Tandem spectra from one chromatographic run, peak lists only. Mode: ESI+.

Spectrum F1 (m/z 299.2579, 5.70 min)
81.0696 , 10
97.0998 , 18
111.1159 , 10
141.1269 , 56
245.2262 , 30
253.2517 , 50
254.2556 , 10
263.2367 , 35
281.2473 , 28
299.2583 , 100

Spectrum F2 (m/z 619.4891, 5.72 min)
126.0188 , 13
191.1326 , 12
229.0839 , 13
321.2361 , 100
344.3361 , 14
351.9753 , 20
357.2512 , 17
457.9415 , 17
514.6176 , 12
619.4905 , 14

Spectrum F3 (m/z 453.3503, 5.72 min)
130.0645 , 7
144.0780 , 22
167.0735 , 11
180.0779 , 8
182.0959 , 6
376.3040 , 6
380.3344 , 13
418.3157 , 6
436.3179 , 100
437.3274 , 28

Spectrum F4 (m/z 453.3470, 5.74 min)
144.0813 , 25
156.0805 , 9
168.0803 , 10
170.0967 , 9
182.0914 , 9
376.2878 , 7
380.3302 , 13
390.3133 , 10
436.3219 , 100
437.3219 , 11

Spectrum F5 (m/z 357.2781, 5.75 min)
95.0851 , 29
107.0832 , 31
109.0982 , 23
145.0995 , 23
147.1156 , 23
153.0940 , 18
161.1282 , 26
175.1469 , 18
261.1824 , 21
357.2805 , 100

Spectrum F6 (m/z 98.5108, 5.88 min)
87.0030 , 93
88.0223 , 18
95.0104 , 15
96.0083 , 100
97.0088 , 10

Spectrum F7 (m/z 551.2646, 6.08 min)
260.1300 , 13
272.1236 , 10
393.2039 , 12
407.2237 , 19
421.1996 , 18
435.2220 , 18
509.2584 , 15
548.4081 , 67
549.4116 , 46
551.2659 , 100

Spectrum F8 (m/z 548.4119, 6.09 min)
214.1190 , 6
226.1240 , 9
240.1409 , 4
260.1288 , 15
272.1272 , 12
286.1435 , 7
407.2266 , 5
502.4019 , 5
545.4233 , 4
548.4119 , 100

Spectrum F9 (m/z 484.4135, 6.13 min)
194.1156 , 2
422.3812 , 2
424.3983 , 3
425.3978 , 2
482.3995 , 48
484.4162 , 100

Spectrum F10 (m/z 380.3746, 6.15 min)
113.0805 , 10
233.9355 , 2
268.3012 , 15
269.3083 , 4
293.2938 , 2
296.3360 , 5
311.3232 , 3
335.3211 , 5
378.3583 , 9
380.3750 , 100

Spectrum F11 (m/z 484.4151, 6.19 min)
81.0704 , 2
175.1457 , 2
424.3957 , 4
425.3898 , 2
466.3966 , 4
467.4010 , 2
470.4251 , 2
471.4124 , 4
482.3962 , 25
484.4157 , 100

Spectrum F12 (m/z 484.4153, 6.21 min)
123.1127 , 1
194.1151 , 1
424.3907 , 1
448.4032 , 1
466.4119 , 1
470.3983 , 2
471.3993 , 1
482.3175 , 1
482.4015 , 14
484.4151 , 100

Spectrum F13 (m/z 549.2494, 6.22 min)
375.1599 , 14
419.2232 , 14
420.2298 , 14
433.1928 , 11
434.2029 , 12
462.1989 , 13
475.2153 , 14
493.2573 , 12
521.2588 , 10
549.2490 , 100

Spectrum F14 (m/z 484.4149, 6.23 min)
93.0699 , 1
121.0993 , 1
123.1149 , 1
386.3801 , 1
423.3342 , 1
465.3579 , 1
466.4073 , 1
481.3874 , 1
482.3992 , 19
484.4148 , 100

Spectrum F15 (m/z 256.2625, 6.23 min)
85.0615 , 7
97.0882 , 6
117.1045 , 9
146.0781 , 6
164.9880 , 5
234.1999 , 5
234.2245 , 13
243.2026 , 6
243.2256 , 5
256.2641 , 100

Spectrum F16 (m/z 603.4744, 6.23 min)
182.0801 , 85
199.1095 , 40
200.0895 , 100
218.1010 , 20
386.3810 , 34
495.4365 , 41
496.4179 , 20
513.4429 , 96
585.4705 , 42
603.4696 , 96

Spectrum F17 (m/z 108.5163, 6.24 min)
82.0133 , 9
85.0065 , 9
87.0042 , 16
95.0057 , 9
96.0084 , 100
98.0146 , 8
105.0055 , 9

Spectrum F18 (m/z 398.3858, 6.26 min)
79.0479 , 11
96.0509 , 9
113.0827 , 100
115.0775 , 8
127.0391 , 8
130.1072 , 42
240.2629 , 25
241.2675 , 10
254.0252 , 9
376.7507 , 8

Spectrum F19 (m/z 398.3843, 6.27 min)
85.0534 , 11
113.0810 , 100
130.1073 , 37
238.8759 , 6
240.2668 , 9
241.2787 , 12
353.3445 , 8
355.2410 , 8
396.2969 , 12
398.3890 , 15

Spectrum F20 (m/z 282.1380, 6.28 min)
130.0653 , 13
199.0796 , 14
207.0858 , 16
208.0954 , 15
222.1127 , 24
223.0831 , 12
241.1195 , 18
243.1197 , 13
250.1194 , 11
252.1254 , 100

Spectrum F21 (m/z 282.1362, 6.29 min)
208.1007 , 18
215.1044 , 27
221.1083 , 22
222.1181 , 41
223.1223 , 17
241.1233 , 24
243.0992 , 13
245.0500 , 18
252.1252 , 100
259.9005 , 13

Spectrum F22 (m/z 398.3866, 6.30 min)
85.0471 , 7
113.0816 , 100
114.0781 , 8
130.1057 , 39
240.2749 , 14
268.2990 , 7
297.1631 , 11
319.1925 , 8
350.3025 , 8
396.2943 , 16

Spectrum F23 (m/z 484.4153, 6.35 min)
194.1167 , 5
206.1176 , 7
482.3996 , 96
484.4152 , 100

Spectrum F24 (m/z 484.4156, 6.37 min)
194.1180 , 3
206.1169 , 5
482.3991 , 84
484.4150 , 100

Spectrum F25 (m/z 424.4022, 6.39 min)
109.0601 , 5
113.0813 , 100
130.1084 , 33
135.1148 , 7
179.9670 , 5
241.1942 , 5
266.2817 , 35
378.3582 , 8
422.3727 , 7
424.3972 , 13

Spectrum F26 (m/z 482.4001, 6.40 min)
194.1150 , 2
206.1176 , 1
310.2150 , 1
435.3852 , 2
436.3928 , 1
464.3893 , 23
465.3932 , 7
466.4030 , 2
480.3967 , 1
482.3999 , 100

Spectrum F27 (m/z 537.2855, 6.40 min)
390.1832 , 14
391.1901 , 18
392.1970 , 16
421.2389 , 22
433.1984 , 12
436.2623 , 12
508.2471 , 17
509.2887 , 40
510.2929 , 18
537.2899 , 100

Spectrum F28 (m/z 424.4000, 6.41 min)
95.0813 , 7
113.0824 , 100
130.1079 , 17
135.1133 , 5
151.0765 , 5
179.9741 , 5
202.0701 , 6
266.2772 , 15
267.2900 , 15
424.3968 , 28

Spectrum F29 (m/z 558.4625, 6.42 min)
113.0697 , 34
154.0991 , 22
155.0806 , 43
172.1074 , 22
386.3809 , 19
452.3794 , 13
481.4146 , 19
499.4359 , 14
540.4567 , 36
558.4643 , 100

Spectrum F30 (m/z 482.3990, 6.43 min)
282.2194 , 1
308.2353 , 1
310.2162 , 1
336.2341 , 2
435.3860 , 2
436.3940 , 1
464.3892 , 26
465.3929 , 8
466.3982 , 1
482.3992 , 100

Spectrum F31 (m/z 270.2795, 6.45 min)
93.0695 , 8
114.9679 , 7
165.1353 , 7
187.1371 , 8
191.1486 , 7
227.2193 , 11
239.1196 , 8
248.2431 , 11
249.7389 , 11
270.2809 , 100

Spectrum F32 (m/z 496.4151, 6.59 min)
83.0878 , 1
164.1111 , 1
176.1068 , 1
181.1095 , 1
182.1167 , 3
194.1192 , 4
208.1347 , 1
342.2450 , 2
494.3984 , 1
496.4153 , 100

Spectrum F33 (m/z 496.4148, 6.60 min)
176.1029 , 1
182.1216 , 2
190.1231 , 1
194.1164 , 4
208.1085 , 1
208.1333 , 2
259.1560 , 1
342.2443 , 1
494.4014 , 2
496.4154 , 100

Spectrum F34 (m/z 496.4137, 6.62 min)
130.1036 , 1
176.1098 , 1
182.1180 , 1
194.1176 , 3
208.1307 , 1
342.2371 , 1
438.3367 , 1
493.4151 , 1
494.3975 , 2
496.4150 , 100

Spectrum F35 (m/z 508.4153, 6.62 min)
107.0460 , 19
142.0255 , 79
194.1166 , 12
206.1130 , 13
336.2296 , 13
490.4009 , 60
491.4081 , 22
505.4263 , 36
506.3965 , 13
508.4164 , 100

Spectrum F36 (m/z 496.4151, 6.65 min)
130.1069 , 6
164.1080 , 4
168.1007 , 4
183.1168 , 4
194.1158 , 9
206.1162 , 4
215.1257 , 4
438.3445 , 4
494.4022 , 5
496.4151 , 100

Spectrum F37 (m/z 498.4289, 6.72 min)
157.1019 , 5
164.1045 , 4
176.1083 , 7
182.1165 , 15
194.1175 , 15
308.2411 , 5
478.4057 , 50
479.4085 , 15
496.4141 , 66
498.4294 , 100

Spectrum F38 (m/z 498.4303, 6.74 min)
182.1189 , 2
194.1169 , 4
208.1330 , 2
336.2324 , 2
478.4042 , 10
479.4075 , 2
496.4152 , 47
498.4306 , 100

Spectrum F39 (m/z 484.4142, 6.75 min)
162.1273 , 18
206.1198 , 9
208.1333 , 12
435.3868 , 7
436.3904 , 6
438.4043 , 6
464.3876 , 55
465.3931 , 26
482.4007 , 80
484.4127 , 100

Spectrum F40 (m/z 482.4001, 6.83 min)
159.1026 , 8
206.1176 , 10
213.1400 , 8
435.3838 , 9
462.3730 , 19
463.3734 , 15
464.3905 , 100
465.3906 , 38
480.3861 , 32
482.3964 , 96

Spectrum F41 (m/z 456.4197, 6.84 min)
122.0948 , 5
123.1154 , 6
140.1041 , 5
152.1129 , 6
191.1392 , 6
193.1849 , 6
213.0552 , 5
244.2057 , 5
453.3401 , 6
456.4185 , 100

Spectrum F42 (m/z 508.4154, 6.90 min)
208.1345 , 5
309.2377 , 7
310.2129 , 6
336.2301 , 62
337.2355 , 14
432.3265 , 17
461.4018 , 7
490.4055 , 60
491.4099 , 24
508.4141 , 100

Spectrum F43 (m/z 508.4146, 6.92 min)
142.0242 , 5
206.1182 , 13
310.2176 , 9
336.2328 , 48
337.2374 , 5
432.3275 , 10
461.4002 , 6
490.4048 , 67
491.4094 , 22
508.4144 , 100

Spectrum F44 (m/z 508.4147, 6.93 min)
194.1136 , 5
220.1361 , 5
307.2286 , 5
308.2352 , 5
336.2334 , 32
337.2403 , 5
490.4028 , 44
491.4035 , 12
492.4090 , 6
508.4162 , 100

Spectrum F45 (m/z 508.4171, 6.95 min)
142.0258 , 7
194.1180 , 12
206.1196 , 12
336.2305 , 33
432.3231 , 10
433.3208 , 4
490.4029 , 51
491.4149 , 19
492.4079 , 4
508.4157 , 100

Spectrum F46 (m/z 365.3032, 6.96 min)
99.0782 , 7
111.0437 , 6
180.0908 , 7
185.1344 , 9
224.1055 , 6
243.0316 , 16
296.2990 , 6
304.3092 , 8
325.6683 , 8
365.3062 , 100

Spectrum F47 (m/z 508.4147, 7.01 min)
142.0257 , 8
174.1242 , 4
194.1214 , 9
206.1141 , 15
336.2327 , 20
432.3424 , 5
446.3472 , 5
490.4052 , 20
491.4115 , 11
508.4135 , 100

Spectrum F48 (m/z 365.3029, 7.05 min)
82.0266 , 4
92.9488 , 4
110.9735 , 6
166.0623 , 5
250.1598 , 5
295.0546 , 5
339.2103 , 7
359.0714 , 6
363.2847 , 19
365.3006 , 100

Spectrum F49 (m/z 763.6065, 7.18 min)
175.1468 , 8
339.2705 , 11
357.2754 , 29
358.2807 , 14
373.2713 , 10
393.2964 , 100
394.2967 , 33
397.3585 , 9
600.3306 , 8
761.4868 , 10

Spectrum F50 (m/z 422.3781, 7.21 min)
113.0804 , 4
141.1105 , 2
266.2902 , 2
268.2028 , 12
294.2234 , 11
295.2213 , 3
333.3247 , 1
407.3100 , 2
420.3676 , 4
422.3784 , 100

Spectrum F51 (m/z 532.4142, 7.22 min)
198.1266 , 17
210.1304 , 20
224.1398 , 7
244.1318 , 12
245.1357 , 4
256.1329 , 15
447.2149 , 4
461.2292 , 4
486.4173 , 4
532.4140 , 100

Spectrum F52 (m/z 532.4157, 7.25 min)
198.1264 , 12
199.1294 , 3
210.1263 , 15
224.1393 , 7
228.1386 , 2
230.1162 , 4
244.1322 , 10
256.1331 , 10
257.1378 , 5
532.4143 , 100

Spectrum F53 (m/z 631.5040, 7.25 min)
200.1245 , 16
209.1298 , 6
228.1238 , 7
245.1465 , 7
386.3757 , 45
410.3366 , 6
488.4106 , 7
541.4752 , 44
542.4717 , 13
631.5045 , 100

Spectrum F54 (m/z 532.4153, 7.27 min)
184.1110 , 5
198.1253 , 23
210.1274 , 16
211.1319 , 4
244.1328 , 10
245.1353 , 4
256.1333 , 20
405.2022 , 4
486.4068 , 5
532.4139 , 100

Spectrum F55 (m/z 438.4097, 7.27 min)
118.0595 , 4
149.1185 , 7
150.1255 , 9
162.1286 , 9
190.1303 , 4
226.1652 , 4
358.2928 , 6
408.3637 , 4
436.3908 , 18
438.4088 , 100

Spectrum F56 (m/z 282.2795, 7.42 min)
82.0662 , 9
91.0376 , 10
110.0985 , 9
124.1119 , 11
126.0643 , 12
128.1056 , 11
135.1172 , 9
171.1149 , 12
180.1731 , 15
282.2798 , 100

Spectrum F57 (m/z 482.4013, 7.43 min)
143.0720 , 6
146.0986 , 8
206.1123 , 7
307.2270 , 7
336.2342 , 10
435.3874 , 6
436.3815 , 6
464.3894 , 63
465.3940 , 24
482.4030 , 100

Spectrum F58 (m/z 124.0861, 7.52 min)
107.0596 , 16
124.0857 , 100

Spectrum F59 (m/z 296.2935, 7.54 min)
121.1041 , 9
165.1782 , 9
227.1387 , 6
239.2566 , 5
256.2659 , 7
267.0922 , 6
278.2842 , 11
280.2720 , 8
283.1144 , 6
296.2941 , 100

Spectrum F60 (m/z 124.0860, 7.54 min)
96.0432 , 15
124.0862 , 100

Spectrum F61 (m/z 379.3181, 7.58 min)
102.0241 , 7
105.0720 , 8
112.0825 , 13
114.0567 , 7
127.1073 , 6
137.0986 , 8
183.1155 , 7
309.1895 , 7
377.2953 , 7
379.3184 , 100

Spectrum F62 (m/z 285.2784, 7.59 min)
85.1009 , 23
93.0655 , 17
95.0850 , 16
103.0711 , 25
139.1101 , 14
154.1271 , 13
177.1637 , 13
196.1931 , 14
215.2021 , 15
285.2810 , 100

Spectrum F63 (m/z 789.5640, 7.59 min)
357.2745 , 4
358.2762 , 2
397.2733 , 17
398.2721 , 5
413.2671 , 2
415.2820 , 20
416.2816 , 5
433.3046 , 2
787.5613 , 2
789.5660 , 100

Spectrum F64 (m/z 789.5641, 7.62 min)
358.2817 , 11
367.3035 , 8
397.2677 , 25
398.2711 , 13
415.2793 , 12
451.3776 , 9
786.4561 , 10
786.6052 , 9
787.5573 , 24
789.5656 , 100

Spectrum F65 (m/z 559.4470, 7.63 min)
96.0432 , 9
97.0275 , 4
114.0534 , 17
125.0700 , 8
156.0644 , 16
173.0920 , 33
174.0762 , 26
386.3783 , 100
387.3803 , 24
559.4458 , 30

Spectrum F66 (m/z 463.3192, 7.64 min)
80.0570 , 5
198.1439 , 6
294.2329 , 5
331.1340 , 5
335.1756 , 5
356.2013 , 6
385.3421 , 5
415.3706 , 5
461.3902 , 5
463.3212 , 100

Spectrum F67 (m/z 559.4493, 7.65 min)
96.0417 , 11
114.0541 , 17
125.0691 , 4
156.0661 , 15
173.0913 , 35
174.0762 , 24
386.3783 , 100
387.3815 , 18
557.4617 , 6
559.4490 , 47

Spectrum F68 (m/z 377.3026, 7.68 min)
75.0439 , 2
107.0400 , 2
181.1294 , 3
190.9082 , 2
333.1301 , 2
344.7221 , 2
369.1296 , 2
375.2614 , 3
375.3064 , 5
377.3016 , 100

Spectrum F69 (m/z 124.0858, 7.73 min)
83.0603 , 3
94.0621 , 5
107.0577 , 5
124.0849 , 100

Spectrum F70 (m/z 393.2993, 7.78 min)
83.0890 , 7
109.0643 , 8
117.0591 , 10
159.1230 , 10
262.0137 , 11
297.1236 , 11
317.1402 , 10
333.2713 , 7
335.2994 , 9
393.2978 , 100

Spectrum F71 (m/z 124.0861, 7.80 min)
83.0594 , 9
124.0847 , 100

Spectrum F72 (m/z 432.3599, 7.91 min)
135.0788 , 9
151.0732 , 35
152.0813 , 15
164.0811 , 29
189.0862 , 9
191.1055 , 100
192.1135 , 18
295.3001 , 8
415.3539 , 15
432.3568 , 26

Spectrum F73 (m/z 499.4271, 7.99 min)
115.0587 , 3
137.0696 , 4
138.0762 , 7
205.1329 , 4
439.3977 , 4
481.4169 , 28
482.4150 , 10
496.4247 , 3
497.4167 , 6
499.4266 , 100

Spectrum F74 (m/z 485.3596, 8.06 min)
184.1166 , 9
215.1689 , 9
435.3893 , 11
436.3905 , 9
464.3848 , 65
465.3463 , 12
465.3843 , 20
482.4077 , 34
483.4012 , 50
485.3623 , 100

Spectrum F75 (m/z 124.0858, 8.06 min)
82.0639 , 6
84.0534 , 5
124.0847 , 100

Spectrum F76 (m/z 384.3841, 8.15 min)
95.0836 , 25
97.0974 , 12
109.0977 , 13
143.0727 , 11
147.1084 , 9
366.3582 , 24
367.3521 , 29
369.3757 , 12
370.3677 , 10
384.3848 , 100

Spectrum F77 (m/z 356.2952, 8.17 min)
75.0206 , 9
99.1131 , 8
128.0493 , 19
146.0577 , 100
181.0478 , 9
233.1530 , 9
257.2227 , 11
317.1388 , 10
337.2542 , 10
354.2923 , 11

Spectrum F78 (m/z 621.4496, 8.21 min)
109.0978 , 1
339.2423 , 1
341.2065 , 10
342.2154 , 2
616.4524 , 2
616.5035 , 1
617.4735 , 6
618.4810 , 7
619.4898 , 20
621.4482 , 100

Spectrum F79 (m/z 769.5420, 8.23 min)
159.1084 , 1
212.1099 , 2
311.1453 , 1
328.1950 , 1
357.2790 , 2
600.4808 , 3
722.3384 , 1
765.5662 , 2
767.5443 , 2
769.5468 , 100

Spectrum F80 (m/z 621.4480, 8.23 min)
81.0707 , 6
341.2105 , 13
342.2099 , 8
379.1927 , 5
618.4720 , 10
619.3017 , 6
619.3996 , 8
619.4533 , 15
619.4962 , 22
621.4467 , 100

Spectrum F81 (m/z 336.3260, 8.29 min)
81.0522 , 3
81.0676 , 3
100.0771 , 5
114.0899 , 4
131.0800 , 4
196.1683 , 4
266.2857 , 11
308.3231 , 4
308.3514 , 4
336.3251 , 100

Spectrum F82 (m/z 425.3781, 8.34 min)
95.0844 , 17
135.1167 , 10
193.1579 , 15
195.1718 , 10
205.1942 , 15
207.1732 , 12
219.1744 , 10
231.2105 , 25
259.2416 , 14
425.3781 , 100

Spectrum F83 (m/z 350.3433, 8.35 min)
86.0939 , 11
97.0602 , 10
119.0823 , 4
149.0712 , 6
163.0694 , 6
184.9976 , 8
291.2330 , 6
348.3194 , 4
350.3454 , 100

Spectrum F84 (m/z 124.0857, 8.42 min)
83.0607 , 3
124.0862 , 100

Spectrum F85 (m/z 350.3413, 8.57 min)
138.1197 , 1
224.2030 , 1
240.1281 , 1
322.3520 , 1
348.2590 , 1
350.3418 , 100

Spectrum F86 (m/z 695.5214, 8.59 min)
81.0695 , 1
266.2540 , 1
300.2621 , 2
321.2390 , 28
322.2438 , 6
323.2576 , 2
357.2779 , 1
358.2880 , 1
397.2731 , 1
695.5229 , 100

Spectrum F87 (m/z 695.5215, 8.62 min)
101.0711 , 7
159.1273 , 6
213.1770 , 6
321.2445 , 27
322.2349 , 6
324.2592 , 5
357.2753 , 11
414.2849 , 8
552.5412 , 13
695.5228 , 100

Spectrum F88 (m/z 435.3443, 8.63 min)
149.0181 , 12
240.2615 , 11
294.2152 , 10
298.2601 , 16
310.2480 , 11
334.2766 , 21
372.2870 , 8
433.2549 , 13
433.3325 , 11
435.3420 , 100

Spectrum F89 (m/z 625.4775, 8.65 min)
89.0637 , 5
145.0589 , 7
294.2335 , 5
341.2029 , 17
343.2173 , 6
559.4911 , 6
608.4785 , 5
622.0396 , 7
623.4629 , 80
625.4780 , 100

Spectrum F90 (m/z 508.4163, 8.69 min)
182.0955 , 4
200.1044 , 3
202.1215 , 4
222.1337 , 4
490.4047 , 37
491.4100 , 16
492.4077 , 3
506.4384 , 3
506.4683 , 6
508.4158 , 100

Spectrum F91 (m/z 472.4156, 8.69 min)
123.0406 , 6
123.0808 , 8
188.1543 , 6
455.3894 , 10
456.3754 , 5
470.3146 , 5
470.3587 , 11
470.4092 , 5
470.4707 , 6
472.4155 , 100

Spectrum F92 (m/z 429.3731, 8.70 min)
149.0949 , 3
163.1113 , 12
165.0909 , 57
166.0944 , 6
177.0900 , 7
191.1058 , 6
205.1236 , 6
219.1369 , 8
275.2017 , 3
429.3731 , 100

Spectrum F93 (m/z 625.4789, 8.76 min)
80.0500 , 3
161.0617 , 3
171.1188 , 4
275.1626 , 5
341.2464 , 3
343.2181 , 4
347.2665 , 3
622.5581 , 4
623.4669 , 12
625.4789 , 100

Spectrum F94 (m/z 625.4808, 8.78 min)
319.2290 , 1
343.2190 , 2
559.4713 , 1
609.4808 , 2
621.4379 , 2
622.0315 , 2
622.4539 , 2
622.4914 , 3
623.4658 , 10
625.4812 , 100

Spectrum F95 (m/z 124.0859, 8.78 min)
74.9618 , 3
83.0593 , 7
106.0632 , 4
110.0366 , 2
124.0860 , 100

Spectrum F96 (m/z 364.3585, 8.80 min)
96.0736 , 63
130.9947 , 81
265.1441 , 59
318.0246 , 100

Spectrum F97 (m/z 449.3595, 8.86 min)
149.0247 , 3
168.0369 , 4
170.9136 , 4
173.1343 , 5
186.9991 , 4
187.0379 , 100
205.0466 , 10
361.3077 , 4
447.4754 , 4
449.3606 , 74

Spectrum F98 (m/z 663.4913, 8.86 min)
278.2091 , 4
334.2375 , 10
364.2780 , 4
421.2625 , 14
422.2690 , 4
645.4905 , 5
645.5646 , 5
660.5256 , 8
660.5764 , 8
663.4937 , 100

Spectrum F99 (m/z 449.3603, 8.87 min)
187.0348 , 100
205.0459 , 6
294.2231 , 5
429.3722 , 3
447.4673 , 11
449.3647 , 33

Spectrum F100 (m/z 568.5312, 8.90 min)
264.2663 , 9
282.2783 , 17
300.2890 , 14
532.5103 , 16
550.5193 , 100
551.5225 , 34
552.5329 , 8
565.4758 , 13
566.4979 , 5
568.5321 , 68

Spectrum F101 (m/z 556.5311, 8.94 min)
252.2693 , 13
264.2678 , 7
270.2800 , 25
288.2906 , 7
520.5126 , 16
521.5173 , 6
536.5042 , 6
538.5208 , 100
539.5237 , 31
556.5314 , 66

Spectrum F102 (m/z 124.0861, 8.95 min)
83.0613 , 4
124.0854 , 100

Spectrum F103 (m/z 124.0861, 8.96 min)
83.0560 , 2
124.0855 , 100

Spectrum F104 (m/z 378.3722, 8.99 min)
83.0843 , 10
84.0803 , 9
95.0877 , 15
112.0734 , 13
145.0305 , 8
182.1080 , 10
239.2373 , 8
312.2779 , 8
358.2864 , 14
378.3718 , 100

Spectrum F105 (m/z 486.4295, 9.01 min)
79.0496 , 9
119.0784 , 9
161.1304 , 11
386.3747 , 9
468.4297 , 9
469.3900 , 11
469.4201 , 9
483.4341 , 12
484.4149 , 10
486.4314 , 100

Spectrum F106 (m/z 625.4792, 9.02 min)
121.0969 , 7
193.1281 , 10
263.2395 , 8
319.2178 , 15
363.2798 , 8
431.3907 , 10
519.9735 , 7
622.0330 , 10
623.4777 , 18
625.4799 , 100

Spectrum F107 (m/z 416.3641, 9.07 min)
123.0764 , 6
135.0801 , 5
150.0652 , 16
151.0742 , 84
152.0782 , 11
177.0886 , 4
191.1069 , 16
205.1157 , 5
414.3726 , 8
416.3640 , 100

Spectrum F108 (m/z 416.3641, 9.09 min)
84.0915 , 7
135.0788 , 15
149.0950 , 7
150.0618 , 8
151.0745 , 100
176.0882 , 6
177.0849 , 7
191.1042 , 24
241.0609 , 6
416.3681 , 78

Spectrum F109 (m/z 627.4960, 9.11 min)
124.0461 , 9
177.1599 , 8
183.1083 , 9
205.1654 , 7
301.1657 , 9
345.2413 , 14
347.2532 , 12
349.2663 , 10
625.4790 , 100
627.5005 , 79

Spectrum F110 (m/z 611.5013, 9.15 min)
195.1011 , 7
253.1050 , 7
321.2444 , 9
322.2383 , 8
327.2377 , 9
406.2737 , 7
590.4913 , 7
608.4917 , 12
609.4866 , 66
611.5042 , 100

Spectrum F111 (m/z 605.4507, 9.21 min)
321.2393 , 7
325.2125 , 3
585.4877 , 4
603.4958 , 100
605.4547 , 59

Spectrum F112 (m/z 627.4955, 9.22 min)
181.1526 , 5
196.0952 , 5
199.0992 , 6
282.2661 , 6
347.2630 , 7
422.2275 , 5
624.4613 , 14
624.5056 , 7
625.4788 , 67
627.5010 , 100

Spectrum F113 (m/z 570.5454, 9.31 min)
266.2823 , 8
284.2939 , 29
286.2708 , 6
302.3027 , 7
534.5248 , 22
550.5244 , 6
552.5361 , 100
553.5366 , 33
554.5404 , 8
570.5474 , 63

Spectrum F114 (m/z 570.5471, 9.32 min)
266.2823 , 8
284.2944 , 30
286.2749 , 6
534.5284 , 18
550.5198 , 10
552.5349 , 100
553.5383 , 37
554.5416 , 8
567.4453 , 11
570.5466 , 88

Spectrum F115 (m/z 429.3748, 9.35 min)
83.0854 , 14
121.0952 , 8
137.0947 , 13
149.0970 , 13
163.1101 , 17
164.0826 , 15
165.0916 , 100
177.0921 , 18
205.1225 , 10
429.3787 , 65

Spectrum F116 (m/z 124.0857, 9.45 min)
83.0593 , 8
84.0572 , 10
124.0859 , 100

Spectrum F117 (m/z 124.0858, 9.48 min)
123.0904 , 19
124.0307 , 5
124.0880 , 100
124.2521 , 4

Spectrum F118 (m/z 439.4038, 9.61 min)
80.0451 , 4
162.1246 , 4
179.0845 , 3
187.1442 , 5
189.1356 , 3
245.2051 , 3
285.9623 , 3
311.2450 , 10
339.2836 , 3
439.4014 , 100

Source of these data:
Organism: Homo sapiens
Instrument: maXis
Clinical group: healthy
Extract: methanol-water (1:1)
Material: feces
Method: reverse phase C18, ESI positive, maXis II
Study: twin study
